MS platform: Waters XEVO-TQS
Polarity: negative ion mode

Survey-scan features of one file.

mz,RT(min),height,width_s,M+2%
158.896,0.57,3.7e6,34,-
158.703,0.57,3.7e6,34,-
269.138,0.57,3.5e6,21,-
353.064,0.57,3.3e6,13,-
478.915,0.57,3.2e6,37,-
241.226,0.57,3.1e6,29,-
158.832,0.57,3.1e6,42,-
479.427,0.57,2.9e6,11,-
93.016,0.57,2.8e6,87,-
158.511,0.57,2.8e6,24,-
152.301,0.57,2.7e6,40,-
478.851,0.57,2.7e6,21,-
267.025,0.57,2.7e6,16,-
172.532,0.57,2.6e6,50,-
156.847,0.57,2.6e6,40,-
479.171,0.57,2.6e6,18,-
479.299,0.57,2.5e6,24,-
268.882,0.57,2.2e6,42,-
297.114,0.57,2.1e6,26,-
227.206,0.57,2.1e6,29,-
116.640,0.57,2.1e6,55,-
298.842,0.57,1.7e6,24,-
158.639,0.62,4.0e6,32,-
264.721,0.62,3.0e6,18,-
159.152,0.62,2.9e6,32,-
310.877,0.62,2.6e6,26,-
264.849,0.62,2.6e6,29,-
265.297,0.62,2.4e6,24,-
173.236,0.62,1.8e6,53,-
165.490,0.66,1.3e8,11,-
165.554,0.66,1.3e8,11,-
165.682,0.66,1.3e8,11,-
165.746,0.66,1.3e8,11,-
165.810,0.66,1.3e8,8,-
165.618,0.66,1.3e8,8,-
166.258,0.66,1.3e8,11,-
166.130,0.66,1.3e8,8,-
166.066,0.66,1.3e8,8,-
166.002,0.66,1.3e8,11,-
165.938,0.66,1.3e8,11,-
165.874,0.66,1.3e8,11,-
282.966,0.66,6.1e7,11,-
283.094,0.66,6.1e7,11,-
283.350,0.66,6.0e7,11,-
283.286,0.66,6.0e7,11,-
283.030,0.66,5.7e7,11,-
282.902,0.66,5.7e7,11,-
283.158,0.66,5.6e7,11,-
282.838,0.66,5.3e7,11,-
282.774,0.66,5.2e7,11,-
283.222,0.66,5.0e7,11,-
283.414,0.66,4.7e7,11,-
283.478,0.66,3.8e7,11,-
282.710,0.66,3.5e7,11,-
283.542,0.66,3.0e7,11,-
282.646,0.66,2.1e7,11,-
283.606,0.66,1.9e7,11,-
281.173,0.66,1.7e7,11,-
281.301,0.66,1.6e7,11,-
280.789,0.66,1.3e7,18,-
281.045,0.66,1.3e7,11,-
283.734,0.66,1.2e7,11,-
284.054,0.66,1.2e7,11,-
281.430,0.66,1.2e7,8,-
283.926,0.66,1.1e7,11,-
283.670,0.66,1.0e7,16,-
284.310,0.66,1.0e7,11,-
284.118,0.66,1.0e7,13,-
284.438,0.66,9.7e6,13,-
284.246,0.66,9.7e6,11,-
284.374,0.66,8.9e6,11,-
283.798,0.66,8.8e6,16,-
283.990,0.66,8.6e6,18,-
284.502,0.66,8.0e6,13,-
284.182,0.66,7.7e6,18,-
283.862,0.66,6.6e6,21,-
256.398,0.66,4.7e6,26,-
134.951,0.66,4.6e6,18,-
168.883,0.66,4.1e6,21,-
169.203,0.66,3.7e6,21,-
311.070,0.66,3.5e6,8,-
134.823,0.66,3.2e6,18,-
135.015,0.66,3.1e6,37,-
311.133,0.66,2.9e6,26,-
310.941,0.66,2.8e6,24,-
134.887,0.66,2.6e6,18,-
135.143,0.66,2.2e6,24,-
254.990,0.70,4.1e7,16,-
255.118,0.70,4.0e7,16,-
255.054,0.70,3.9e7,18,-
254.862,0.70,3.8e7,11,-
254.926,0.70,3.7e7,16,-
255.246,0.70,3.7e7,11,-
254.798,0.70,3.6e7,16,-
255.310,0.70,3.4e7,18,-
255.182,0.70,3.3e7,18,-
255.374,0.70,3.2e7,18,-
254.734,0.70,3.1e7,16,-
255.438,0.70,2.9e7,18,-
255.502,0.70,2.4e7,11,-
